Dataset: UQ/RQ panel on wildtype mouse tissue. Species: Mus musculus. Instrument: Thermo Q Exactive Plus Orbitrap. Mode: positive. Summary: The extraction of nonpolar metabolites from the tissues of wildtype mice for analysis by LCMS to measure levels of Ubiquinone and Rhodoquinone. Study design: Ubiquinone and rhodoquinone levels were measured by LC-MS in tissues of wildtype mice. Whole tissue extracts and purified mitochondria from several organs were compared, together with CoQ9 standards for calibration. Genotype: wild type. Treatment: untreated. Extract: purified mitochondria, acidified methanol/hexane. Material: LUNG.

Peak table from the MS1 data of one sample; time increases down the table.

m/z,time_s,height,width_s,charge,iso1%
763.554,264,1.7e4,6,-,-
792.541,264,1.7e4,7,-,-
969.723,264,1.5e4,3,-,-
961.723,264,1.5e4,6,-,-
672.546,264,5.8e4,2,-,-
653.572,264,3.6e4,4,-,-
800.622,264,3.6e4,8,-,-
699.044,264,1.8e4,6,-,-
622.550,265,4.1e4,10,-,-
676.529,265,3.6e4,5,-,-
801.624,265,3.4e4,10,-,-
713.572,265,3.3e4,4,-,-
936.730,265,2.4e4,3,-,-
711.557,265,2.4e4,5,2,60
641.465,265,2.3e4,2,-,-
861.633,265,2.1e4,5,-,-
631.312,265,1.9e4,4,-,-
987.733,265,1.4e4,5,-,-
815.626,266,5.1e4,4,-,-
894.174,266,4.6e4,7,1,27
733.555,266,4.4e4,6,-,-
841.682,266,3.7e4,13,-,-
902.689,266,2.9e4,6,1,69
927.737,266,2.5e4,4,1,91
619.424,266,2.3e4,4,-,-
944.730,266,2.1e4,4,-,-
637.364,266,1.5e4,3,-,-
634.447,266,5.7e4,5,-,-
895.725,266,5.5e4,4,-,-
770.627,266,5.4e4,4,-,-
636.572,266,5.4e4,5,-,-
700.563,266,5.2e4,9,-,-
766.506,266,5.1e4,5,-,-
678.591,266,5.1e4,6,-,-
924.741,266,4.6e4,6,-,-
816.632,266,4.4e4,7,-,-
824.680,266,4.3e4,4,1,68
921.741,266,4.3e4,5,-,-
799.642,266,4.1e4,5,-,-
764.659,266,3.9e4,7,-,-
883.712,266,3.6e4,15,-,-
885.689,266,3.6e4,16,-,-
968.763,266,3.3e4,6,-,-
923.198,266,3.3e4,4,-,-
950.757,266,3.0e4,6,-,-
969.748,266,2.8e4,2,-,-
946.729,266,2.6e4,13,1,81
853.716,266,2.5e4,4,-,-
958.731,266,2.3e4,5,-,-
632.634,266,2.1e4,7,-,-
779.535,266,1.6e4,3,-,-
981.750,266,1.6e4,4,-,-
689.514,267,6.2e4,7,-,-
716.552,267,6.2e4,6,-,-
696.600,267,4.5e4,5,-,-
814.645,267,4.2e4,13,-,-
796.679,267,3.9e4,9,-,-
951.703,267,3.6e4,4,-,-
848.640,267,3.5e4,17,-,-
908.751,267,3.2e4,2,-,-
965.722,267,2.9e4,5,-,-
955.742,267,2.6e4,6,-,-
639.589,267,2.6e4,6,-,-
966.746,267,2.5e4,6,-,-
797.667,267,2.5e4,4,-,-
900.672,267,2.1e4,5,-,-
930.728,267,2.0e4,5,-,-
677.031,267,1.6e4,7,-,-
952.212,267,1.5e4,3,-,-
613.431,267,5.2e4,3,-,-
739.473,267,4.2e4,6,-,-
869.703,267,4.0e4,11,-,-
736.484,267,4.0e4,2,-,-
952.753,267,3.7e4,4,-,-
873.664,267,2.8e4,6,-,-
979.767,267,2.2e4,6,-,-
961.741,267,2.1e4,2,1,89
632.638,267,2.1e4,9,-,-
984.769,267,1.8e4,6,-,-
643.534,268,5.5e4,8,-,-
838.703,268,5.5e4,7,-,-
753.498,268,4.6e4,4,-,-
897.738,268,4.2e4,6,-,-
664.583,268,3.0e4,2,1,59
762.637,268,2.6e4,3,-,-
693.454,268,2.6e4,7,-,-
655.366,268,2.2e4,2,-,-
722.627,269,5.7e4,6,1,44
726.598,269,4.6e4,2,-,-
661.442,269,3.4e4,4,-,-
971.774,269,3.4e4,4,-,-
704.598,269,3.3e4,6,-,-
679.591,269,2.8e4,4,-,-
876.644,269,2.7e4,3,-,-
643.369,269,2.4e4,6,-,-
693.598,269,2.3e4,4,-,-
851.717,269,2.3e4,5,-,-
864.704,269,6.2e4,4,-,-
738.632,269,6.1e4,5,-,-
986.614,269,5.4e4,2,-,-
